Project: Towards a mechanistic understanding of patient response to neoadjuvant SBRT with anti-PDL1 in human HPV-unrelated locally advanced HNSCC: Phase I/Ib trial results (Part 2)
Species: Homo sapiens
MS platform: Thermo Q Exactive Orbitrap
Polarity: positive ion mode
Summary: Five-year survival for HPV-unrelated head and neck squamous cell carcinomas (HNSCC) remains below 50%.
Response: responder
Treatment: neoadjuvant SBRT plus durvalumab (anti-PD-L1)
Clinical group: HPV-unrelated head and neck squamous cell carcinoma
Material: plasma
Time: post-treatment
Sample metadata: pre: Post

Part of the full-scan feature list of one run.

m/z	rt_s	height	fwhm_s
198.085	42	6.1e4	1
872.748	43	3.2e5	2
139.018	43	2.3e5	7
367.892	43	1.9e5	4
97.991	43	1.7e5	3
82.537	43	1.5e5	8
316.938	43	1.4e5	2
151.035	43	1.3e5	2
314.961	43	8.4e4	4
259.983	43	7.8e4	2
191.040	43	7.7e4	1
375.878	43	7.6e4	5
157.084	43	7.1e4	1
838.801	43	5.3e4	1
377.971	43	5.0e4	4
91.027	43	4.6e4	5
142.948	43	4.4e5	2
82.945	43	3.5e5	2
716.699	43	3.4e5	2
164.930	43	1.7e5	1
99.531	43	1.7e5	10
756.717	43	1.6e5	2
91.006	43	1.3e5	2
138.906	43	7.6e4	1
748.698	43	7.6e4	5
215.983	43	7.5e4	7
201.984	43	6.7e4	4
894.730	43	6.6e4	1
826.768	43	6.5e4	1
156.984	43	5.5e4	2
126.895	43	4.6e4	1
539.868	43	1.6e5	3
673.812	44	1.1e5	3
342.956	44	8.8e4	3
444.851	44	7.9e4	5
734.736	44	6.8e4	2
167.047	44	6.7e4	2
192.053	44	4.1e5	3
657.818	44	1.8e5	4
487.870	44	1.3e5	3
